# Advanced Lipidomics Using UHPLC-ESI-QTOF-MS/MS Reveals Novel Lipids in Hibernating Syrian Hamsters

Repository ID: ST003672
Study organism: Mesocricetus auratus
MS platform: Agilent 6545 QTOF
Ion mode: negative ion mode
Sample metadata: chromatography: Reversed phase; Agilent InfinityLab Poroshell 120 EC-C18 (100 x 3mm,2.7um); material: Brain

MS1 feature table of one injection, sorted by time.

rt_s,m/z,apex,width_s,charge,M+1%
626,116.929,1.3e3,30,-,-
626,96.960,7.2e2,2,-,-
626,174.953,5.9e2,51,-,-
627,782.614,7.1e2,10,1,53
627,271.227,5.3e2,8,-,-
627,228.938,8.5e2,7,-,-
627,102.965,7.0e2,40,-,-
627,158.938,6.1e2,9,-,-
627,352.998,5.7e2,27,-,-
628,797.588,7.6e2,6,-,-
628,551.011,6.3e2,11,-,-
628,696.549,4.9e2,14,-,-
629,796.585,1.3e3,12,-,-
629,843.543,5.7e2,8,-,-
630,116.972,8.5e2,11,-,-
630,469.295,6.5e2,8,-,-
630,168.836,5.8e2,19,-,-
631,119.924,1.1e3,36,-,-
631,225.160,2.1e3,237,-,-
631,1044.624,6.8e2,8,-,-
631,793.551,6.9e2,10,-,-
631,80.963,5.8e2,7,-,-
632,468.282,1.6e3,4,-,-
632,765.528,9.6e2,10,-,-
632,253.082,6.0e2,29,-,-
632,147.004,1.1e3,44,-,-
632,963.624,8.9e2,9,-,-
632,143.991,9.6e2,12,-,-
632,102.932,5.1e2,22,-,-
633,803.599,5.0e2,16,-,-
634,801.629,6.1e2,10,-,-
634,909.639,5.4e2,12,-,-
634,811.542,6.1e2,8,-,-
634,347.011,1.5e3,71,-,-
634,792.549,1.4e3,12,-,-
634,962.621,1.5e3,9,-,-
635,409.404,1.8e3,29,1,33
635,101.060,5.1e2,7,-,-
635,800.624,1.3e3,7,-,-
636,941.003,2.4e3,109,-,-
636,730.546,2.3e3,11,-,-
636,865.580,6.3e2,10,-,-
637,469.026,1.4e3,73,-,-
637,989.638,5.2e2,10,-,-
637,232.171,4.9e2,3,-,-
637,593.019,1.1e3,62,-,-
637,427.017,6.1e2,34,-,-
637,242.176,4.9e2,6,-,-
638,988.635,7.9e2,9,-,-
638,731.549,6.4e2,11,-,-
638,802.595,6.6e2,9,-,-
638,411.347,5.1e2,13,-,-
638,172.830,5.8e2,36,-,-
639,151.995,1.7e3,98,-,-
639,176.948,5.5e2,52,-,-
640,636.556,2.6e3,11,-,-
641,146.967,9.2e2,29,-,-
642,833.610,1.6e3,14,-,-
642,468.281,1.3e3,14,-,-
642,172.998,5.4e2,11,-,-
642,637.560,1.2e3,11,1,29
642,639.531,1.0e3,10,-,-
642,915.614,5.8e2,10,-,-
642,79.965,4.9e2,21,-,-
642,182.970,6.9e2,36,-,-
643,834.613,5.8e2,15,-,-
643,180.940,5.5e2,16,-,-
643,429.013,7.9e2,57,-,-
643,755.563,6.6e2,19,-,-
643,914.611,9.8e2,11,-,-
644,832.606,2.7e3,16,-,-
644,778.595,1.5e3,12,1,61
644,750.543,1.5e3,10,-,-
644,101.967,1.1e3,34,-,-
644,65.002,8.5e2,3,-,-
644,185.081,5.2e2,54,-,-
645,439.320,5.4e2,37,-,-
645,751.547,7.8e2,10,-,-
645,271.226,5.2e2,6,-,-
645,80.917,4.9e2,3,-,-
646,891.596,9.5e2,11,-,-
646,674.512,8.2e2,11,-,-
646,387.025,1.9e3,101,-,-
646,551.010,6.0e2,18,-,-
647,168.836,6.1e2,20,-,-
647,123.969,5.8e2,42,-,-
647,168.972,2.4e3,56,-,-
647,124.967,6.7e2,17,-,-
649,869.559,6.4e2,15,-,-
649,213.058,5.9e2,8,-,-
650,345.015,5.9e2,34,-,-
650,126.058,4.9e2,2,-,-
650,99.008,6.4e2,8,-,-
651,499.451,7.5e2,7,-,-
651,791.544,1.1e3,14,-,-
651,102.964,6.7e2,16,-,-
652,819.567,7.8e2,17,1,47
652,856.546,2.0e3,11,-,-
652,776.550,1.4e3,11,1,25
653,817.595,1.1e3,13,-,-
